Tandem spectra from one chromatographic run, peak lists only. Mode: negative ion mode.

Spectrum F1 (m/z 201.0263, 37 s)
pic 157.0356 / 100

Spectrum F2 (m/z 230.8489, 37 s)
pic 126.9057 / 100
pic 120.9116 / 18
pic 148.9644 / 18

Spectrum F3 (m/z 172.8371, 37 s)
pic 128.8926 / 100

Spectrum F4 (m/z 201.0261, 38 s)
pic 157.0392 / 100

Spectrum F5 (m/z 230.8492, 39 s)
pic 126.9051 / 100

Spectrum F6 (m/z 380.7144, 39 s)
pic 126.9053 / 100
pic 380.7148 / 13

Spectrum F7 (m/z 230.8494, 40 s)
pic 126.9049 / 100

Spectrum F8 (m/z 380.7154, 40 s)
pic 126.9053 / 100
pic 380.7143 / 12

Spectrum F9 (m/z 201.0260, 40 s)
pic 157.0371 / 100

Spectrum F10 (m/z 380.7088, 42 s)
pic 126.9053 / 100

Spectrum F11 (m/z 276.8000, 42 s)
pic 126.9051 / 100
pic 276.8003 / 26

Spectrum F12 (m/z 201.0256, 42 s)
pic 157.0371 / 100
pic 126.9010 / 98

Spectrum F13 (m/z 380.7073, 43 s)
pic 126.9052 / 100

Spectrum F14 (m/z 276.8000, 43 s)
pic 126.9057 / 100
pic 276.7998 / 46

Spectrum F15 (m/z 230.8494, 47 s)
pic 126.9065 / 100

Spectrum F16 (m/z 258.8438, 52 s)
pic 118.9130 / 100
pic 258.8438 / 89

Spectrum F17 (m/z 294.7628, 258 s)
pic 160.8431 / 100

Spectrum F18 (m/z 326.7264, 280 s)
pic 160.8428 / 100
pic 162.8440 / 33

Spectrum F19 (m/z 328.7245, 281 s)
pic 160.8445 / 100

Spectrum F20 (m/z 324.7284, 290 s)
pic 158.8452 / 100

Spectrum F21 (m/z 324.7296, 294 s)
pic 158.8447 / 100
pic 160.8441 / 72

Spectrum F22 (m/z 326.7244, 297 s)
pic 160.8435 / 100
pic 158.8474 / 49
pic 182.8209 / 27

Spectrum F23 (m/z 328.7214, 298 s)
pic 160.8445 / 100
pic 162.8412 / 49

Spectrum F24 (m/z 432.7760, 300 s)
pic 160.8459 / 100
pic 180.8271 / 83

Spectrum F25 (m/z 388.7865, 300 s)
pic 126.9045 / 100
pic 114.8959 / 57
pic 158.8454 / 56

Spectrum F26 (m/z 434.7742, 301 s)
pic 126.9060 / 100
pic 160.8435 / 61

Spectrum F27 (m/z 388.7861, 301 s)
pic 158.8465 / 100
pic 126.9061 / 93

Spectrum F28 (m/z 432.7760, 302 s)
pic 158.8459 / 100
pic 162.8413 / 74
pic 226.9347 / 67
pic 182.8239 / 66

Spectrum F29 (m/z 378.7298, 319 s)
pic 126.9061 / 100

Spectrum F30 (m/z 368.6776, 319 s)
pic 158.8459 / 100
pic 160.8450 / 34
pic 126.9048 / 18

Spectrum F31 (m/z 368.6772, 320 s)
pic 158.8451 / 100
pic 160.8423 / 42
pic 126.9061 / 18

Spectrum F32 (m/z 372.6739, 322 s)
pic 160.8436 / 100
pic 162.8418 / 28
pic 158.8462 / 15
pic 294.7620 / 4
pic 252.7475 / 4
pic 252.7544 / 4

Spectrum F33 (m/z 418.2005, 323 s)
pic 126.9056 / 100
pic 418.2038 / 70
pic 163.0879 / 50
pic 160.8429 / 49
pic 190.1007 / 36
pic 158.8458 / 33

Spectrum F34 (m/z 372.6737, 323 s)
pic 160.8429 / 100
pic 162.8414 / 28
pic 158.8450 / 25
pic 126.9044 / 17
pic 214.1467 / 4

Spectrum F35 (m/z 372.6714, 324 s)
pic 160.8435 / 100
pic 162.8405 / 40
pic 158.8452 / 28
pic 126.9062 / 10
pic 240.7540 / 4

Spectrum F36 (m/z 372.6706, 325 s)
pic 160.8437 / 100
pic 162.8413 / 30
pic 158.8452 / 26
pic 126.9055 / 9
pic 250.7562 / 6

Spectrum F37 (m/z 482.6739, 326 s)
pic 126.9059 / 100

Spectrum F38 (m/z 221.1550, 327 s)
pic 221.1545 / 100
pic 180.8280 / 41

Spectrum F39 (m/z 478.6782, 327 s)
pic 418.1998 / 100
pic 419.2001 / 31
pic 126.9053 / 24
pic 118.0397 / 16

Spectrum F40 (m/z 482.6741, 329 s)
pic 126.9055 / 100

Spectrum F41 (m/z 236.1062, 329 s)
pic 177.0894 / 100

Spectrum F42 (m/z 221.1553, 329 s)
pic 220.1454 / 100
pic 221.1530 / 69

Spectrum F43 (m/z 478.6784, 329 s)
pic 418.1966 / 100
pic 126.9049 / 60
pic 190.0967 / 27
pic 419.2095 / 18

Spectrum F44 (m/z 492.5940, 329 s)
pic 126.9072 / 100

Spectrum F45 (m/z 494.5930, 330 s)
pic 126.9043 / 100

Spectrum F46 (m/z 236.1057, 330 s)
pic 235.1278 / 100

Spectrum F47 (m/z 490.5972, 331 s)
pic 126.9051 / 100

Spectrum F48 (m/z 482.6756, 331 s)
pic 126.9035 / 100
pic 192.9150 / 61
pic 334.8942 / 50

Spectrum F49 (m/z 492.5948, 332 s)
pic 126.9055 / 100
pic 112.9848 / 49

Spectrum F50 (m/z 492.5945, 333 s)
pic 126.9055 / 100

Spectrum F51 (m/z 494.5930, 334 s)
pic 126.9047 / 100

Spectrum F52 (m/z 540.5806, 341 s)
pic 126.9046 / 100

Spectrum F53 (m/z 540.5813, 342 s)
pic 126.9060 / 100

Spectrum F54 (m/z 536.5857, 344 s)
pic 126.9062 / 100

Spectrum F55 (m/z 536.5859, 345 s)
pic 126.9058 / 100

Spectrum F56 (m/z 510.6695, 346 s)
pic 126.9074 / 100
pic 306.8241 / 37

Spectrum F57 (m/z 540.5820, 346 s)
pic 126.9058 / 100

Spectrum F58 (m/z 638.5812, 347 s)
pic 126.9057 / 100
pic 466.6797 / 21
pic 468.6799 / 15
pic 464.6756 / 12
pic 512.6661 / 12
pic 428.7497 / 8
pic 514.6660 / 7
pic 160.8411 / 7

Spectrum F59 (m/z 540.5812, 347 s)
pic 126.9049 / 100

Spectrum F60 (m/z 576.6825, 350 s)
pic 314.8155 / 100
pic 114.9848 / 93
pic 126.9058 / 59
pic 316.8171 / 57
pic 270.8238 / 54
pic 262.9042 / 39
pic 394.7413 / 33
pic 313.8245 / 32
pic 196.9120 / 31
pic 264.9015 / 28

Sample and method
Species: Asparagopsis taxiformis
MS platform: Bruker timsTOF
Study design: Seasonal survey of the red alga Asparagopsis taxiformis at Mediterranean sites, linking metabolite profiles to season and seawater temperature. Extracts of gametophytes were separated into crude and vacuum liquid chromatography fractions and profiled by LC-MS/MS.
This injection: material: gametophyte thalli; sampling year: 2023; time: Spring; site: Bat galim
Dataset: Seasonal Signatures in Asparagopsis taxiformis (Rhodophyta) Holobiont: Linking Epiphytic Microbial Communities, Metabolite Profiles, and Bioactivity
